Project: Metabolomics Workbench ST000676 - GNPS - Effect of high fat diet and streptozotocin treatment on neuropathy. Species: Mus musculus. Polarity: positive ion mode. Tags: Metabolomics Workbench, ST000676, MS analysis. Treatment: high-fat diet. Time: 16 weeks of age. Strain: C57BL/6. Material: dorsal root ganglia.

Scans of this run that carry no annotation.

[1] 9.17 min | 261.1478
strong (>30%): 98.9733 98.9811 140.0019 158.9922 160.0032 160.0440 200.0195 226.1809 242.9730
medium (5-30%): 54.9889 99.9795 141.0041 142.0367

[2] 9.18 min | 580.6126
strong (>30%): 301.1411 302.1442 580.6179
medium (5-30%): 548.5826 563.5651

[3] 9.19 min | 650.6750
strong (>30%): 650.6656
medium (5-30%): 632.6279 632.6819
weak (<5%): 125.1354 264.2680 282.3116 284.3038 301.1375 312.3155 352.3690 353.3706 355.4059 365.3498 372.3292 563.5930 564.6272 592.6215 619.6240 632.5818 632.6558 633.6076 633.6498

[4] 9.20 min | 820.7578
strong (>30%): 820.7651
medium (5-30%): 680.6151 680.6469 743.6212 760.5920 762.6039 785.6818
weak (<5%): 473.3043 634.6034 635.5738 635.5952 760.5479 761.5982 761.6343 762.5704 762.6256 785.6284 785.7709 802.7581 803.5200 803.6100 803.6772

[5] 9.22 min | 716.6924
strong (>30%): 716.6909
medium (5-30%): 59.0625
weak (<5%): 575.5041 699.5959 699.6374 714.4009

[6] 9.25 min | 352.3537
strong (>30%): 352.3571
medium (5-30%): 74.0984
weak (<5%): 113.0793

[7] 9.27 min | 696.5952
strong (>30%): 661.6130 696.5980
medium (5-30%): 339.2871 397.3674
weak (<5%): 581.5291 679.6254

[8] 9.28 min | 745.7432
strong (>30%): 466.5327 467.5369
medium (5-30%): 88.1121 354.4105 355.4095 604.5375
weak (<5%): 685.4426

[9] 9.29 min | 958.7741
strong (>30%): 680.6204 900.7341
medium (5-30%): 301.1408 663.4516

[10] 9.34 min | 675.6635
strong (>30%): 640.6276
medium (5-30%): 360.3517 675.6664

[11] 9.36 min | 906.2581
strong (>30%): 906.2551
medium (5-30%): 355.0702 429.0895
weak (<5%): 207.0314 221.0835 266.9975 281.0510 295.1072 341.0168 369.1260 400.9877 415.0309 489.0607 503.1076

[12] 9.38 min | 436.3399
strong (>30%): 149.0208 261.0397 377.1252 391.2935 395.1098
medium (5-30%): 88.1111 161.0000 217.0560 279.1666 315.8831 383.3077 391.2719 419.3187
weak (<5%): 57.0738 113.1372 229.9294

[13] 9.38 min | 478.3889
strong (>30%): 88.1124 478.3860

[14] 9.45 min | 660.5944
strong (>30%): 382.4371

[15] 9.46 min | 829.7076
strong (>30%): 829.7051
medium (5-30%): 480.5487 631.6181 811.6824
weak (<5%): 59.0628 184.0736 264.2666 480.5775 550.6143 551.6318 577.5258 619.5895 649.5991 649.6263 649.6537 667.6318 728.5707 742.4877 771.6241 796.6324 812.6300 827.0627

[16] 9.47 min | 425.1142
strong (>30%): 226.9992 300.3326 301.3236 356.3918
medium (5-30%): 407.3445

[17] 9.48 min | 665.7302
strong (>30%): 578.6238
medium (5-30%): 88.1118 480.5544 496.2611 497.2746 552.3404 607.6310 609.3982 648.6628 665.7328
weak (<5%): 256.2750 340.3609 564.6151

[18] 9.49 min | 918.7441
strong (>30%): 601.5177 603.5359 883.7772 918.7365
medium (5-30%): 491.3754 573.4919 575.4861 605.5530 617.5037 619.5293 831.5837 901.7848 915.6855
weak (<5%): 339.2916 599.5118 618.5014 621.5278 631.5660 757.6489 823.4626 841.5244 865.7539

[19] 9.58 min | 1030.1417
strong (>30%): 480.5483
medium (5-30%): 264.2696 438.4968 640.6234 1012.8682 1030.1412
weak (<5%): 438.5186 481.5501 610.6072 612.5817 612.6073 994.8541 1012.9154

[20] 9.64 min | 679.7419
strong (>30%): 592.6378 679.7423
medium (5-30%): 88.1130

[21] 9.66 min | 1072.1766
strong (>30%): 480.5471
medium (5-30%): 1072.1913
weak (<5%): 494.5591 1054.8628 1054.9060

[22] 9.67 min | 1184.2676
strong (>30%): 592.6371 1184.2717

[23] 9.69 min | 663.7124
strong (>30%): 495.2659 551.3287 576.6057 607.3889 663.7084
medium (5-30%): 383.1372 439.2003
weak (<5%): 327.0753 548.6199

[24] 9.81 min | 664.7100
strong (>30%): 496.2681 552.3290 606.6566 608.3919 664.7068
medium (5-30%): 284.2944 383.1450 384.1415 439.1983 440.2049 495.2614 549.4784 551.3320 629.5356 629.6560 646.5896 646.6501 647.5417 647.6343 647.6708
weak (<5%): 495.2862 607.4036

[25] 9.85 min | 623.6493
strong (>30%): 522.5582 577.6393 577.6495 577.6688
medium (5-30%): 283.3236 338.3918 559.5795 564.6309 578.6396 605.5810 605.6088 605.6329 606.5748 606.6113

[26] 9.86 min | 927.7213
strong (>30%): 927.7301
medium (5-30%): 740.5925 769.5917 771.6109 781.6354 782.6362 827.6352 881.7194
weak (<5%): 545.3771 599.4974 656.4966 658.5135 725.5729 727.5920 741.6097 742.6119 768.5975 771.6464 783.6454 785.5822 785.6170 813.6022

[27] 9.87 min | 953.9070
strong (>30%): 795.6155 797.6294 848.7990 853.6522 907.7379 953.9125
medium (5-30%): 487.3800 682.5104 751.5803 765.5980 766.6071 767.6323 768.6255 792.7443 794.6257 807.6487 808.6516 811.6041
weak (<5%): 684.5139 753.6265 809.6489 809.6748

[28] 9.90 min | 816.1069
strong (>30%): 184.0716 532.5875
medium (5-30%): 86.0943 125.0027 386.4013 601.5322 797.7253

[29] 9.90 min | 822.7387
strong (>30%): 822.7325
medium (5-30%): 523.4535 549.4737 550.4791 576.4889 577.5065
weak (<5%): 521.4471 522.4535 523.4778 524.4498 524.4761 525.4777 547.4778 548.4603 551.4844 574.4839 578.5072 579.5109 604.5204 604.5397 605.5389 805.7159

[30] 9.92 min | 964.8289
strong (>30%): 964.8199
medium (5-30%): 88.1145
weak (<5%): 88.0786 102.1312 175.1244 508.5953 569.4554 685.4304 686.4325 850.7004 869.8491
